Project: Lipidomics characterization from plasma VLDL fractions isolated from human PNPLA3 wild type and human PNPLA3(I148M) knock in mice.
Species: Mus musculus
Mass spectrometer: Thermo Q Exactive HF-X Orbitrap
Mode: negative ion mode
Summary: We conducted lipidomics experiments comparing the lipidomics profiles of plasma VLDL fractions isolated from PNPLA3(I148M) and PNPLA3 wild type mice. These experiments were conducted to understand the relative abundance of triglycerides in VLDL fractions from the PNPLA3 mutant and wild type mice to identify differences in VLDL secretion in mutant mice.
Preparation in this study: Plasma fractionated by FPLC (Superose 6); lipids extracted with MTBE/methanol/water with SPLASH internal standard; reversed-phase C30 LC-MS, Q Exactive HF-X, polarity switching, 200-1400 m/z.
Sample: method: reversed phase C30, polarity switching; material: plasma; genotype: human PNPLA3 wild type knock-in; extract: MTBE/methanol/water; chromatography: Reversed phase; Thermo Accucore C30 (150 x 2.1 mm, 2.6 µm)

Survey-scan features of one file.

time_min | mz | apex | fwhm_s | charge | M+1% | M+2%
23.21 | 691.6985 | 1.2e5 | 15 | - | - | -
23.22 | 486.4235 | 1.3e5 | 86 | - | - | -
23.22 | 736.5856 | 1.2e5 | 12 | - | - | -
23.22 | 544.9671 | 1.2e5 | 15 | - | - | -
23.22 | 352.8546 | 8.0e4 | 8 | - | - | -
23.22 | 435.8948 | 7.8e4 | 6 | - | - | -
23.22 | 202.9178 | 6.4e4 | 12 | - | - | -
23.24 | 236.9298 | 1.4e5 | 19 | - | - | -
23.24 | 276.1036 | 9.8e4 | 46 | - | - | -
23.24 | 793.6300 | 9.8e4 | 26 | - | - | -
23.24 | 439.8892 | 9.0e4 | 6 | - | - | -
23.24 | 213.0991 | 7.9e4 | 22 | - | - | -
23.25 | 329.1584 | 1.5e5 | 18 | - | - | -
23.25 | 212.9106 | 1.3e5 | 10 | - | - | -
23.25 | 593.5890 | 7.5e4 | 5 | - | - | -
23.25 | 530.9349 | 6.7e4 | 9 | - | - | -
23.27 | 751.7178 | 2.2e5 | 38 | - | - | -
23.27 | 707.6930 | 9.4e4 | 24 | - | - | -
23.27 | 510.8824 | 6.8e4 | 17 | - | - | -
23.28 | 264.9344 | 1.0e5 | 36 | - | - | -
23.28 | 243.0604 | 9.8e4 | 27 | - | - | -
23.28 | 570.5173 | 8.9e4 | 22 | - | - | -
23.28 | 595.5685 | 8.7e4 | 17 | - | - | -
23.28 | 440.4191 | 7.9e4 | 11 | - | - | -
23.30 | 257.9395 | 1.2e5 | 21 | - | - | -
23.30 | 468.4510 | 1.1e5 | 93 | - | - | -
23.30 | 255.1095 | 8.8e4 | 10 | - | - | -
23.30 | 557.5022 | 7.8e4 | 6 | - | - | -
23.30 | 457.1667 | 7.5e4 | 10 | - | - | -
23.30 | 494.9711 | 6.9e4 | 5 | - | - | -
23.30 | 201.1132 | 5.4e4 | 6 | - | - | -
23.31 | 249.2194 | 1.0e5 | 19 | - | - | -
23.31 | 286.1163 | 8.8e4 | 16 | - | - | -
23.31 | 247.0940 | 8.8e4 | 7 | - | - | -
23.31 | 521.9146 | 8.4e4 | 9 | - | - | -
23.31 | 399.1503 | 7.6e4 | 10 | - | - | -
23.31 | 315.1425 | 7.3e4 | 6 | - | - | -
23.32 | 508.8940 | 9.2e4 | 7 | - | - | -
23.32 | 385.1344 | 7.8e4 | 10 | - | - | -
23.34 | 333.9383 | 8.4e4 | 18 | - | - | -
23.34 | 334.9974 | 7.1e4 | 10 | - | - | -
23.34 | 470.9130 | 6.6e4 | 9 | - | - | -
23.35 | 262.1237 | 1.2e5 | 33 | - | - | -
23.35 | 891.8748 | 1.1e5 | 21 | - | - | -
23.35 | 525.4708 | 9.1e4 | 9 | - | - | -
23.37 | 557.8341 | 1.9e5 | 6 | - | - | -
23.37 | 317.9656 | 1.0e5 | 32 | - | - | -
23.37 | 344.0909 | 1.0e5 | 23 | - | - | -
23.37 | 225.8970 | 9.9e4 | 24 | - | - | -
23.37 | 705.7139 | 8.6e4 | 6 | - | - | -
23.37 | 235.9192 | 8.1e4 | 6 | - | - | -
23.37 | 243.1026 | 6.2e4 | 5 | - | - | -
23.37 | 542.8542 | 6.1e4 | 8 | - | - | -
23.38 | 807.7806 | 1.3e5 | 62 | - | - | -
23.38 | 456.8977 | 1.1e5 | 26 | - | - | -
23.38 | 200.9190 | 9.1e4 | 38 | - | - | -
23.40 | 594.9633 | 9.7e4 | 9 | - | - | -
23.41 | 383.3532 | 1.0e5 | 16 | - | - | -
23.43 | 249.2137 | 1.1e5 | 14 | - | - | -
23.43 | 229.9373 | 8.5e4 | 9 | - | - | -
23.46 | 317.0823 | 1.3e5 | 24 | - | - | -
23.46 | 710.6502 | 1.2e5 | 6 | - | - | -
23.46 | 253.0891 | 1.0e5 | 19 | - | - | -
23.46 | 510.8822 | 9.5e4 | 16 | - | - | -
23.46 | 508.8939 | 9.0e4 | 10 | - | - | -
23.47 | 250.1601 | 9.4e4 | 14 | - | - | -
23.47 | 572.8880 | 8.9e4 | 25 | - | - | -
23.47 | 429.1354 | 8.8e4 | 7 | - | - | -
23.47 | 1029.8717 | 6.9e4 | 7 | - | - | -
23.49 | 358.0866 | 1.0e5 | 10 | - | - | -
23.49 | 506.8722 | 9.8e4 | 9 | - | - | -
23.49 | 780.7528 | 9.8e4 | 12 | - | - | -
23.50 | 236.9299 | 9.8e4 | 9 | - | - | -
23.50 | 386.1299 | 9.5e4 | 13 | - | - | -
23.51 | 237.0877 | 8.7e4 | 4 | - | - | -
23.51 | 777.6340 | 8.7e4 | 9 | - | - | -
23.51 | 202.9178 | 8.5e4 | 4 | - | - | -
23.51 | 300.9760 | 8.2e4 | 13 | - | - | -
23.51 | 691.6984 | 6.8e4 | 10 | - | - | -
23.54 | 736.5859 | 1.1e5 | 17 | - | - | -
23.54 | 331.1128 | 1.1e5 | 25 | - | - | -
23.54 | 417.1750 | 7.0e4 | 10 | - | - | -
23.56 | 814.6017 | 1.9e5 | 33 | - | - | -
23.56 | 863.8434 | 1.3e5 | 89 | - | - | -
23.56 | 579.5729 | 1.0e5 | 13 | - | - | -
23.56 | 231.0484 | 9.8e4 | 17 | - | - | -
23.56 | 548.8830 | 7.6e4 | 10 | - | - | -
23.56 | 593.5885 | 7.1e4 | 28 | - | - | -
23.57 | 249.1179 | 1.2e5 | 66 | - | - | -
23.57 | 492.8559 | 1.2e5 | 44 | - | - | -
23.57 | 525.4708 | 1.0e5 | 10 | - | - | -
23.57 | 808.7835 | 9.6e4 | 14 | - | - | -
23.57 | 427.1559 | 8.6e4 | 10 | - | - | -
23.57 | 522.9114 | 7.9e4 | 13 | - | - | -
23.57 | 469.4260 | 5.4e4 | 7 | - | - | -
23.59 | 454.4355 | 1.0e5 | 53 | - | - | -
23.59 | 482.4660 | 9.5e4 | 18 | - | - | -
23.59 | 362.8761 | 9.4e4 | 44 | - | - | -
23.59 | 243.0605 | 7.9e4 | 5 | - | - | -
23.59 | 496.4828 | 7.7e4 | 22 | - | - | -
23.59 | 371.1684 | 5.8e4 | 13 | - | - | -
23.60 | 224.9449 | 1.4e5 | 13 | - | - | -
23.60 | 891.8747 | 1.2e5 | 22 | - | - | -
23.60 | 838.9486 | 1.2e5 | 23 | - | - | -
23.60 | 236.1056 | 1.2e5 | 123 | - | - | -
23.60 | 262.9895 | 1.0e5 | 23 | - | - | -
23.60 | 727.6005 | 9.8e4 | 18 | - | - | -
23.60 | 521.9150 | 9.0e4 | 6 | - | - | -
23.60 | 394.9770 | 6.4e4 | 8 | - | - | -
23.62 | 286.1160 | 1.3e5 | 8 | - | - | -
23.62 | 702.5886 | 1.0e5 | 16 | - | - | -
23.62 | 864.8466 | 1.0e5 | 7 | - | - | -
23.63 | 551.5417 | 1.3e5 | 41 | - | - | -
23.63 | 269.1400 | 1.3e5 | 22 | - | - | -
23.63 | 250.9643 | 1.2e5 | 10 | - | - | -
23.63 | 780.7538 | 9.3e4 | 7 | - | - | -
23.63 | 506.8717 | 9.0e4 | 18 | - | - | -
23.65 | 294.9534 | 1.5e5 | 56 | - | - | -
23.65 | 514.4545 | 1.3e5 | 47 | - | - | -
23.65 | 250.1606 | 1.1e5 | 18 | - | - | -
23.65 | 585.5355 | 9.6e4 | 10 | - | - | -
23.65 | 840.9459 | 8.1e4 | 18 | - | - | -
23.65 | 472.9120 | 6.7e4 | 14 | - | - | -
23.66 | 752.7217 | 1.1e5 | 10 | - | - | -
23.66 | 505.9034 | 7.5e4 | 9 | - | - | -
23.66 | 229.9375 | 6.3e4 | 10 | - | - | -
23.67 | 403.0930 | 2.1e5 | 139 | - | - | -
23.67 | 341.1085 | 1.0e5 | 10 | - | - | -
23.69 | 578.8693 | 8.9e4 | 7 | - | - | -
23.69 | 490.8589 | 8.7e4 | 13 | - | - | -
23.69 | 529.4723 | 8.5e4 | 25 | - | - | -
23.70 | 378.9188 | 1.1e5 | 46 | - | - | -
23.70 | 719.5871 | 8.0e4 | 17 | - | - | -
23.70 | 258.1212 | 7.3e4 | 14 | - | - | -
23.72 | 333.9385 | 1.1e5 | 6 | - | - | -
23.72 | 208.0725 | 7.6e4 | 7 | - | - | -
23.73 | 572.8877 | 9.8e4 | 11 | - | - | -
23.73 | 383.3534 | 9.4e4 | 7 | - | - | -
23.75 | 472.9362 | 1.3e5 | 25 | - | - | -
23.75 | 236.9296 | 9.7e4 | 10 | - | - | -
23.75 | 892.8774 | 8.5e4 | 7 | - | - | -
23.75 | 724.8747 | 8.2e4 | 8 | - | - | -
23.75 | 507.8762 | 7.9e4 | 16 | - | - | -
23.75 | 521.9147 | 7.8e4 | 10 | - | - | -
23.76 | 269.1400 | 8.4e4 | 13 | - | - | -
23.78 | 317.0823 | 1.3e5 | 52 | - | - | -
23.78 | 237.0877 | 1.2e5 | 6 | - | - | -
23.78 | 230.0414 | 9.9e4 | 77 | - | - | -
23.78 | 246.1211 | 9.7e4 | 4 | - | - | -
23.78 | 213.0991 | 8.3e4 | 14 | - | - | -
23.78 | 525.4516 | 7.6e4 | 8 | - | - | -
23.79 | 793.6299 | 1.3e5 | 34 | - | - | -
23.79 | 539.5051 | 1.2e5 | 30 | - | - | -
23.79 | 428.1014 | 1.1e5 | 24 | - | - | -
23.79 | 557.5031 | 9.6e4 | 24 | - | - | -
23.79 | 427.1565 | 8.7e4 | 7 | - | - | -
23.81 | 249.1498 | 9.9e4 | 31 | - | - | -
23.81 | 482.4664 | 7.2e4 | 10 | - | - | -
23.82 | 679.6628 | 1.0e5 | 4 | - | - | -
23.82 | 542.8550 | 8.9e4 | 11 | - | - | -
23.82 | 584.8408 | 8.1e4 | 7 | - | - | -
23.82 | 229.1075 | 7.9e4 | 24 | - | - | -
23.82 | 421.9423 | 6.8e4 | 9 | - | - | -
23.83 | 835.8121 | 1.4e5 | 115 | - | - | -
23.83 | 249.2136 | 1.0e5 | 11 | - | - | -
23.83 | 579.5737 | 8.8e4 | 9 | - | - | -
23.83 | 578.8700 | 7.6e4 | 12 | - | - | -
23.83 | 595.5676 | 6.7e4 | 7 | - | - | -
23.85 | 253.0892 | 9.5e4 | 8 | - | - | -
23.85 | 304.1268 | 9.0e4 | 5 | - | - | -
23.86 | 243.1173 | 9.6e4 | 9 | - | - | -
23.86 | 864.8473 | 8.3e4 | 17 | - | - | -
23.86 | 727.6011 | 7.8e4 | 6 | - | - | -
23.88 | 542.4860 | 1.3e5 | 81 | - | - | -
23.88 | 231.0484 | 1.0e5 | 7 | - | - | -
23.88 | 510.4974 | 8.2e4 | 9 | - | - | -
23.89 | 836.8143 | 1.1e5 | 17 | - | - | -
23.89 | 891.8743 | 1.1e5 | 4 | - | - | -
23.89 | 508.8940 | 9.0e4 | 24 | - | - | -
23.89 | 467.9482 | 8.8e4 | 8 | - | - | -
23.89 | 606.8486 | 7.4e4 | 9 | - | - | -
23.91 | 439.8890 | 1.1e5 | 24 | - | - | -
23.91 | 333.9383 | 9.6e4 | 10 | - | - | -
23.91 | 371.1689 | 9.1e4 | 9 | - | - | -
23.91 | 399.9598 | 8.4e4 | 7 | - | - | -
23.92 | 507.2077 | 1.9e5 | 97 | - | - | -
23.92 | 300.1313 | 7.2e4 | 12 | - | - | -
23.94 | 257.1255 | 1.0e5 | 61 | - | - | -
23.94 | 466.9446 | 9.7e4 | 46 | - | - | -
23.94 | 737.5814 | 8.5e4 | 16 | - | - | -
23.95 | 426.9511 | 9.6e4 | 17 | - | - | -
23.95 | 301.5281 | 8.4e4 | 11 | - | - | -
23.95 | 400.1091 | 8.0e4 | 14 | - | - | -
23.97 | 315.0819 | 1.2e5 | 72 | - | - | -
23.97 | 313.0465 | 1.2e5 | 45 | - | - | -
23.97 | 317.9657 | 1.1e5 | 14 | - | - | -
23.97 | 588.8351 | 9.5e4 | 33 | - | - | -
23.97 | 229.1310 | 6.7e4 | 5 | - | - | -
23.98 | 551.5414 | 1.3e5 | 22 | - | - | -
23.98 | 752.7210 | 1.0e5 | 12 | - | - | -
23.98 | 736.5857 | 1.0e5 | 26 | - | - | -
23.98 | 427.1563 | 9.5e4 | 29 | - | - | -
23.98 | 707.6943 | 7.4e4 | 10 | - | - | -
24.00 | 257.9395 | 1.6e5 | 71 | - | - | -
24.00 | 492.8561 | 9.5e4 | 19 | - | - | -
24.00 | 710.6509 | 9.3e4 | 10 | - | - | -
24.01 | 262.0751 | 2.2e5 | 10 | - | - | -
24.01 | 346.8721 | 1.8e5 | 8 | - | - | -
24.01 | 514.9216 | 1.2e5 | 76 | - | - | -
24.01 | 544.9671 | 1.0e5 | 41 | - | - | -
24.01 | 384.0837 | 9.9e4 | 15 | - | - | -
24.01 | 390.8706 | 7.4e4 | 6 | - | - | -
24.02 | 247.7943 | 9.9e4 | 22 | - | - | -
24.04 | 586.8380 | 1.3e5 | 59 | - | - | -
24.04 | 649.6516 | 1.1e5 | 10 | - | - | -
24.04 | 225.8969 | 9.2e4 | 33 | - | - | -
24.04 | 402.9848 | 8.3e4 | 11 | - | - | -
24.04 | 212.9876 | 6.2e4 | 4 | - | - | -
24.07 | 300.0816 | 1.4e5 | 115 | - | - | -
24.07 | 362.8760 | 1.3e5 | 14 | - | - | -
24.07 | 383.3533 | 1.0e5 | 24 | - | - | -
24.07 | 542.8552 | 6.0e4 | 4 | - | - | -
24.08 | 514.4546 | 1.2e5 | 77 | - | - | -
24.08 | 315.1034 | 1.0e5 | 8 | - | - | -
24.08 | 221.1542 | 9.0e4 | 26 | - | - | -
24.08 | 300.9758 | 6.1e4 | 10 | - | - | -
24.10 | 239.1293 | 1.1e5 | 10 | - | - | -
24.10 | 262.1237 | 1.0e5 | 41 | - | - | -
24.10 | 400.1085 | 8.3e4 | 6 | - | - | -
24.11 | 542.4861 | 1.2e5 | 66 | - | - | -
24.11 | 570.5171 | 1.1e5 | 86 | - | - | -
24.11 | 510.8822 | 1.1e5 | 27 | - | - | -
24.11 | 553.5029 | 1.0e5 | 10 | - | - | -
24.11 | 719.5869 | 7.9e4 | 8 | - | - | -
24.11 | 458.3924 | 7.1e4 | 10 | - | - | -
24.13 | 756.9458 | 1.1e5 | 17 | - | - | -
24.13 | 231.0484 | 8.0e4 | 25 | - | - | -
24.14 | 713.6206 | 1.5e5 | 10 | - | - | -
24.14 | 278.1110 | 9.1e4 | 7 | - | - | -
24.14 | 588.8359 | 7.3e4 | 6 | - | - | -
24.14 | 299.1487 | 7.0e4 | 5 | - | - | -
24.16 | 236.9299 | 1.3e5 | 18 | - | - | -
24.16 | 585.5360 | 7.5e4 | 6 | - | - | -
24.16 | 504.8782 | 6.8e4 | 10 | - | - | -
24.16 | 506.8716 | 6.8e4 | 10 | - | - | -
24.17 | 248.7303 | 1.7e5 | 55 | - | - | -
24.17 | 248.9366 | 1.4e5 | 6 | - | - | -
24.17 | 249.2137 | 1.3e5 | 10 | - | - | -
24.17 | 440.4195 | 1.3e5 | 44 | - | - | -
24.17 | 317.9657 | 1.1e5 | 18 | - | - | -
24.17 | 467.9477 | 7.9e4 | 10 | - | - | -
24.17 | 578.8696 | 6.2e4 | 9 | - | - | -
24.18 | 229.9374 | 9.8e4 | 30 | - | - | -
24.18 | 323.0362 | 8.3e4 | 16 | - | - | -
24.18 | 653.6091 | 8.1e4 | 16 | - | - | -
24.18 | 606.8490 | 8.1e4 | 11 | - | - | -
24.20 | 496.4830 | 9.5e4 | 17 | - | - | -
24.20 | 557.5026 | 9.4e4 | 12 | - | - | -
24.20 | 301.5264 | 8.0e4 | 6 | - | - | -
24.21 | 384.0839 | 1.2e5 | 8 | - | - | -
24.21 | 490.8583 | 9.4e4 | 13 | - | - | -
24.21 | 714.6251 | 8.7e4 | 21 | - | - | -
24.23 | 442.8947 | 1.3e5 | 71 | - | - | -
24.23 | 529.4719 | 1.2e5 | 16 | - | - | -
24.23 | 744.5987 | 9.6e4 | 8 | - | - | -
24.23 | 579.5729 | 7.7e4 | 14 | - | - | -
24.24 | 201.1131 | 8.0e4 | 26 | - | - | -
24.26 | 510.4973 | 8.3e4 | 9 | - | - | -
24.26 | 542.8548 | 7.3e4 | 17 | - | - | -
24.27 | 253.0891 | 1.2e5 | 26 | - | - | -
24.27 | 752.7205 | 1.1e5 | 10 | - | - | -
24.27 | 247.0940 | 1.1e5 | 99 | - | - | -
24.27 | 482.4664 | 9.5e4 | 25 | - | - | -
24.27 | 276.1035 | 9.2e4 | 5 | - | - | -
24.29 | 793.6301 | 1.3e5 | 24 | - | - | -
24.29 | 250.9644 | 1.3e5 | 48 | - | - | -
24.30 | 213.0990 | 1.0e5 | 26 | - | - | -
24.30 | 492.8562 | 9.5e4 | 12 | - | - | -
24.32 | 594.9636 | 1.3e5 | 23 | - | - | -
24.32 | 371.1687 | 1.0e5 | 16 | - | - | -
24.32 | 539.5056 | 9.6e4 | 20 | - | - | -
24.32 | 748.6188 | 9.6e4 | 6 | - | - | -
24.32 | 454.4356 | 9.6e4 | 12 | - | - | -
24.33 | 249.0101 | 1.5e5 | 5 | - | - | -
24.33 | 249.1202 | 9.6e4 | 7 | - | - | -
24.35 | 737.5820 | 1.2e5 | 17 | - | - | -
24.35 | 269.1398 | 1.0e5 | 17 | - | - | -
24.35 | 333.9386 | 9.9e4 | 4 | - | - | -
24.35 | 507.8771 | 6.9e4 | 4 | - | - | -
24.35 | 315.1422 | 6.5e4 | 5 | - | - | -
24.36 | 202.9178 | 1.0e5 | 26 | - | - | -
24.36 | 219.0984 | 1.0e5 | 16 | - | - | -
24.36 | 384.0836 | 1.0e5 | 6 | - | - | -
24.37 | 572.8877 | 1.2e5 | 34 | - | - | -
24.39 | 606.8491 | 1.1e5 | 6 | - | - | -
24.39 | 439.8890 | 9.8e4 | 6 | - | - | -
24.39 | 255.1098 | 8.6e4 | 18 | - | - | -
24.39 | 570.8903 | 7.6e4 | 24 | - | - | -
24.39 | 293.1027 | 6.7e4 | 11 | - | - | -
24.42 | 248.7305 | 1.7e5 | 31 | - | - | -
24.42 | 249.1498 | 1.3e5 | 37 | - | - | -
24.42 | 752.7216 | 1.2e5 | 10 | - | - | -
24.42 | 303.1317 | 9.6e4 | 7 | - | - | -
24.42 | 378.9186 | 9.4e4 | 18 | - | - | -
24.42 | 458.8944 | 9.0e4 | 4 | - | - | -
24.43 | 344.0909 | 1.3e5 | 59 | - | - | -
24.43 | 258.1213 | 1.2e5 | 13 | - | - | -
24.43 | 358.0867 | 1.1e5 | 37 | - | - | -
24.43 | 385.9392 | 1.0e5 | 31 | - | - | -
24.43 | 266.9101 | 7.8e4 | 5 | - | - | -
24.45 | 249.2192 | 9.1e4 | 14 | - | - | -
24.45 | 557.5036 | 8.7e4 | 16 | - | - | -
24.45 | 505.9033 | 6.9e4 | 6 | - | - | -
24.46 | 891.8748 | 1.3e5 | 36 | - | - | -
24.46 | 426.9852 | 1.2e5 | 97 | - | - | -
24.46 | 719.5881 | 9.5e4 | 9 | - | - | -
24.48 | 385.1346 | 7.8e4 | 9 | - | - | -
24.48 | 297.1531 | 6.2e4 | 7 | - | - | -
24.49 | 399.9596 | 9.7e4 | 16 | - | - | -
24.49 | 524.5135 | 7.7e4 | 7 | - | - | -
24.51 | 852.9654 | 1.5e5 | 8 | - | - | -
24.51 | 482.4665 | 1.1e5 | 10 | - | - | -
24.51 | 247.7944 | 9.7e4 | 16 | - | - | -
24.51 | 250.1604 | 9.5e4 | 25 | - | - | -
24.51 | 556.8712 | 9.2e4 | 32 | - | - | -
24.51 | 586.9033 | 7.0e4 | 8 | - | - | -
24.52 | 315.0819 | 1.3e5 | 74 | - | - | -
24.52 | 264.9344 | 1.1e5 | 64 | - | - | -
24.52 | 317.0823 | 9.8e4 | 9 | - | - | -
24.52 | 529.4727 | 9.4e4 | 49 | - | - | -
24.53 | 486.4235 | 1.3e5 | 54 | - | - | -
24.53 | 606.8485 | 8.1e4 | 10 | - | - | -
24.53 | 542.8547 | 7.9e4 | 7 | - | - | -
24.53 | 649.6515 | 7.4e4 | 11 | - | - | -
24.53 | 494.8528 | 7.3e4 | 9 | - | - | -
24.55 | 500.9067 | 1.1e5 | 52 | - | - | -
24.55 | 544.9671 | 1.0e5 | 24 | - | - | -
24.55 | 439.8887 | 8.0e4 | 10 | - | - | -
24.55 | 383.3536 | 7.9e4 | 16 | - | - | -
24.56 | 285.9674 | 8.9e4 | 5 | - | - | -
24.56 | 598.5486 | 8.5e4 | 10 | - | - | -
24.58 | 440.4195 | 1.2e5 | 10 | - | - | -
24.58 | 315.1034 | 8.0e4 | 12 | - | - | -
24.58 | 304.1266 | 7.8e4 | 31 | - | - | -
24.62 | 249.0096 | 1.7e5 | 5 | - | - | -
24.62 | 317.0968 | 1.7e5 | 32 | - | - | -
24.62 | 471.4046 | 1.6e5 | 42 | - | - | -
24.62 | 426.9852 | 1.1e5 | 45 | - | - | -
24.62 | 294.9536 | 1.1e5 | 24 | - | - | -
24.62 | 317.9657 | 1.1e5 | 34 | - | - | -
24.62 | 327.0927 | 9.3e4 | 10 | - | - | -
24.62 | 203.0205 | 7.7e4 | 10 | - | - | -
24.62 | 333.9386 | 7.0e4 | 7 | - | - | -
24.64 | 314.1090 | 1.3e5 | 59 | - | - | -
24.64 | 273.1206 | 1.2e5 | 31 | - | - | -
24.64 | 492.8563 | 8.9e4 | 6 | - | - | -
24.64 | 710.6499 | 8.5e4 | 14 | - | - | -
24.64 | 229.9158 | 7.7e4 | 9 | - | - | -
24.64 | 229.9374 | 7.5e4 | 20 | - | - | -
24.65 | 204.9701 | 1.0e5 | 8 | - | - | -
24.65 | 208.0725 | 9.8e4 | 13 | - | - | -
24.65 | 485.1619 | 9.3e4 | 13 | - | - | -
24.65 | 510.8825 | 9.2e4 | 31 | - | - | -
24.65 | 429.3573 | 6.7e4 | 5 | - | - | -
24.67 | 798.6070 | 1.5e5 | 115 | - | - | -
24.67 | 346.8721 | 1.5e5 | 9 | - | - | -
24.67 | 250.9808 | 1.4e5 | 14 | - | - | -
24.67 | 586.8378 | 1.3e5 | 20 | - | - | -
24.67 | 514.9216 | 1.3e5 | 45 | - | - | -
24.67 | 653.6091 | 1.1e5 | 39 | - | - | -
24.67 | 225.8970 | 1.1e5 | 11 | - | - | -
24.67 | 588.8354 | 9.9e4 | 10 | - | - | -
24.67 | 249.1180 | 9.7e4 | 50 | - | - | -
24.67 | 221.1543 | 9.2e4 | 20 | - | - | -
24.67 | 300.9759 | 8.5e4 | 18 | - | - | -
24.68 | 241.0946 | 1.3e5 | 14 | - | - | -
24.68 | 248.8302 | 1.1e5 | 19 | - | - | -
24.68 | 213.0991 | 9.1e4 | 9 | - | - | -
24.70 | 557.8343 | 1.5e5 | 11 | - | - | -
24.70 | 454.4355 | 9.7e4 | 12 | - | - | -
24.70 | 780.7512 | 7.9e4 | 6 | - | - | -
24.70 | 400.1087 | 6.9e4 | 5 | - | - | -
24.71 | 494.9709 | 8.3e4 | 10 | - | - | -
24.71 | 595.5682 | 8.1e4 | 8 | - | - | -
24.71 | 371.1688 | 7.0e4 | 18 | - | - | -
24.71 | 290.1108 | 6.9e4 | 6 | - | - | -
24.71 | 246.1211 | 6.4e4 | 10 | - | - | -
24.72 | 919.9056 | 1.0e5 | 23 | - | - | -
24.74 | 331.1128 | 1.2e5 | 60 | - | - | -
24.74 | 262.9896 | 9.4e4 | 13 | - | - | -
24.74 | 504.8765 | 6.0e4 | 5 | - | - | -
24.75 | 249.0228 | 1.1e5 | 6 | - | - | -
24.75 | 378.9188 | 1.0e5 | 10 | - | - | -
24.75 | 250.1601 | 9.2e4 | 16 | - | - | -
24.77 | 840.9458 | 1.2e5 | 4 | - | - | -
24.77 | 279.1217 | 6.9e4 | 6 | - | - | -
24.77 | 579.5731 | 6.9e4 | 4 | - | - | -
24.78 | 399.9599 | 1.3e5 | 14 | - | - | -
24.78 | 468.4510 | 1.2e5 | 23 | - | - | -
24.78 | 458.8948 | 1.1e5 | 37 | - | - | -
